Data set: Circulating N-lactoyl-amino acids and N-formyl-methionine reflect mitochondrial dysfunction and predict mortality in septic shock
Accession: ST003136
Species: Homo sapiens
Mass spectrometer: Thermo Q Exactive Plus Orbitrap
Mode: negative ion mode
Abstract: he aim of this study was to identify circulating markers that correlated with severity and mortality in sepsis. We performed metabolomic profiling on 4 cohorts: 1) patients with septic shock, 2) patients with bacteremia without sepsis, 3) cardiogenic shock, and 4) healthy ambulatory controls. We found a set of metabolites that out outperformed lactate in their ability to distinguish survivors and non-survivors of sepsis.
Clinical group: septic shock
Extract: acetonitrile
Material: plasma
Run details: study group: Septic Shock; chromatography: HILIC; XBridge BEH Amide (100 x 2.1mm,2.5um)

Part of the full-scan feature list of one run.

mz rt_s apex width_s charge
606.329 275 7.8e4 5 -
322.114 275 7.5e4 10 -
368.120 275 6.2e4 4 -
213.113 275 5.7e4 11 -
153.003 275 4.0e4 12 -
235.046 275 4.0e4 11 -
211.001 277 2.0e5 4 -
157.025 277 1.6e5 5 -
365.169 277 1.4e5 5 -
113.036 277 1.4e5 12 -
440.103 277 1.4e5 8 1
215.104 277 1.3e5 10 -
343.188 277 1.2e5 5 -
127.051 277 9.1e4 10 -
109.041 277 9.0e4 52 -
195.077 277 7.8e4 5 -
259.013 277 7.7e4 7 -
132.030 277 4.7e4 18 -
194.046 277 4.5e4 11 -
402.113 277 4.3e4 11 -
173.020 277 3.9e4 7 -
113.061 277 3.6e4 12 -
319.143 278 6.1e5 6 1
261.109 278 3.1e5 7 -
378.111 278 2.2e5 10 1
339.110 278 1.6e5 12 -
114.936 278 1.1e5 19 -
162.023 278 8.4e4 10 -
225.055 278 6.3e4 5 -
251.004 278 6.1e4 7 -
422.101 278 5.1e4 7 -
173.082 278 4.6e4 14 -
483.151 278 4.6e4 7 -
278.070 278 4.5e4 7 -
288.155 278 4.1e4 5 -
454.093 278 3.8e4 5 -
480.121 278 3.7e4 7 -
326.125 279 8.3e5 6 1
499.223 279 8.0e5 5 1
765.296 279 6.0e5 5 1
294.128 279 5.2e5 7 1
332.145 279 5.1e5 6 1
464.147 279 3.7e5 7 1
418.121 279 2.4e5 7 1
787.278 279 2.0e5 6 1
316.110 279 2.0e5 7 1
198.059 279 1.5e5 6 -
445.140 279 1.4e5 5 -
349.121 279 1.4e5 6 -
293.133 279 1.3e5 6 -
342.102 279 1.1e5 6 -
173.075 279 1.0e5 6 -
384.113 279 9.5e4 5 -
112.023 279 9.4e4 7 -
452.077 279 9.3e4 5 -
252.118 279 9.2e4 5 -
170.040 279 8.4e4 6 -
301.653 279 8.4e4 7 -
206.082 279 8.4e4 6 -
318.167 279 8.1e4 5 -
408.132 279 7.6e4 9 -
217.119 279 7.3e4 5 -
250.076 279 7.2e4 7 -
562.208 279 5.5e4 5 -
207.103 279 5.3e4 50 -
178.072 279 5.3e4 6 -
154.033 279 4.9e4 6 -
210.077 279 4.2e4 5 -
152.047 279 3.8e4 19 -
558.106 279 3.8e4 7 -
221.082 279 3.6e4 5 -
283.030 280 2.5e5 15 -
291.109 280 1.2e5 6 -
282.034 280 7.5e4 12 -
198.114 280 5.8e4 6 -
335.079 280 5.3e4 14 -
442.100 280 4.7e4 7 -
211.072 280 4.1e4 7 -
140.072 280 3.9e4 8 -
142.996 280 3.4e4 17 -
108.007 280 3.4e4 7 -
225.088 281 1.8e5 7 -
336.657 281 1.4e5 6 2
330.040 281 7.2e4 13 -
545.265 281 5.7e4 11 -
473.178 281 5.0e4 6 -
460.113 281 4.7e4 7 -
226.058 283 1.9e5 8 -
346.038 283 5.1e4 9 -
108.020 283 3.1e4 27 -
283.078 284 4.0e5 7 -
204.014 284 3.6e5 7 -
142.087 284 3.5e5 6 -
565.183 284 1.6e5 9 1
587.165 284 1.4e5 7 -
266.014 284 7.6e4 6 -
286.017 284 6.9e4 8 -
378.081 284 6.5e4 6 -
201.113 284 5.2e4 6 -
311.666 285 8.6e5 5 2
